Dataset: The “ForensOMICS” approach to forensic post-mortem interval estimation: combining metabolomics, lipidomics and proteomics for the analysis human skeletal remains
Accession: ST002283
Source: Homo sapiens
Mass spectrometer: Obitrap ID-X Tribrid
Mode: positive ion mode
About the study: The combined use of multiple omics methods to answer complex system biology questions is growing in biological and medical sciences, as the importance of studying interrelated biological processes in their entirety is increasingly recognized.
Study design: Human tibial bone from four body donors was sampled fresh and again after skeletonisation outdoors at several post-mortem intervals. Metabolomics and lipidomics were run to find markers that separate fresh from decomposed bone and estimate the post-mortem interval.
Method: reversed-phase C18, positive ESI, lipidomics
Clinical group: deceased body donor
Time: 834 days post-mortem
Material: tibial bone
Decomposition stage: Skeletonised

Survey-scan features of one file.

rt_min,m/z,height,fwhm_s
10.93,787.789,6.4e5,5
10.94,807.852,3.9e5,8
10.97,740.714,9.4e5,5
10.97,896.791,5.9e5,5
10.97,806.848,5.7e5,9
10.97,812.801,5.0e5,9
10.97,868.759,4.6e5,5
10.97,688.625,4.0e5,5
10.98,766.691,5.5e5,6
10.98,740.675,2.5e5,8
10.98,922.807,1.9e5,4
11.00,738.662,5.1e5,7
11.00,700.659,3.0e5,4
11.01,679.680,7.1e5,5
11.01,923.638,3.4e5,5
11.01,660.666,2.9e5,5
11.01,506.394,2.4e5,25
11.02,792.707,8.7e5,8
11.02,752.801,6.4e5,5
11.03,864.765,8.4e5,6
11.03,891.784,8.2e5,19
11.03,764.677,7.3e5,8
11.03,778.817,4.3e5,6
11.03,713.766,4.1e5,5
11.03,791.696,3.6e5,11
11.03,819.727,3.5e5,11
11.03,651.457,3.1e5,12
11.03,838.749,1.8e5,5
11.04,510.034,2.1e5,5
11.05,463.344,2.1e5,5
11.05,797.647,1.9e5,4
11.07,895.737,3.1e5,16
11.09,818.723,5.8e5,9
11.09,790.693,4.9e5,12
11.09,666.677,2.4e5,4
11.09,837.091,2.2e5,15
11.10,590.567,9.3e5,6
11.12,816.708,5.9e5,8
11.12,872.769,3.5e5,5
11.12,846.751,3.4e5,2
11.12,768.745,1.9e5,10
11.12,845.743,3.1e5,8
11.12,827.599,2.8e5,16
11.15,666.132,2.7e5,16
11.15,716.690,2.6e5,6
11.15,368.332,2.6e5,5
11.15,1185.850,1.8e5,17
11.15,634.594,1.8e5,7
11.17,898.785,5.2e5,7
11.17,724.719,5.0e5,6
11.17,852.713,2.1e5,4
11.18,680.692,5.2e5,6
11.18,752.677,2.1e5,8
11.18,871.754,2.1e5,13
11.21,519.378,4.9e5,7
11.21,470.351,3.8e5,7
11.21,756.703,2.9e5,4
11.21,666.467,2.5e5,11
11.21,651.791,2.3e5,19
11.21,504.703,2.0e5,15
11.21,780.707,1.9e5,10
11.21,498.401,1.8e5,6
11.22,714.676,6.9e5,8
11.22,861.672,5.1e5,9
11.22,554.463,4.0e5,9
11.22,686.645,3.6e5,4
11.22,842.723,3.6e5,13
11.22,794.591,2.6e5,5
11.22,921.692,2.5e5,3
11.22,669.619,1.9e5,8
11.23,868.739,4.1e5,7
11.23,684.627,3.7e5,6
11.23,785.735,2.8e5,3
11.23,627.103,2.2e5,3
11.23,717.557,2.0e5,15
11.23,531.388,1.8e5,10
11.24,500.520,1.9e5,7
11.25,621.771,4.9e5,15
11.25,870.752,4.4e5,14
11.25,568.402,4.2e5,4
11.25,793.065,3.9e5,13
11.25,616.582,3.3e5,19
11.25,778.693,2.8e5,7
11.25,583.745,2.3e5,10
11.25,820.721,2.2e5,7
11.25,806.723,2.2e5,3
11.25,908.652,2.2e5,6
11.25,575.413,2.0e5,9
11.25,779.050,2.0e5,12
11.26,894.754,2.6e5,5
11.26,665.586,1.9e5,4
11.27,768.575,8.8e5,5
11.27,369.353,5.1e5,6
11.27,847.775,3.4e5,7
11.27,509.700,2.0e5,32
11.27,602.474,1.9e5,7
11.27,843.740,7.8e5,5
11.27,843.851,5.4e5,6
11.27,1165.068,4.4e5,4
11.27,687.570,3.9e5,5
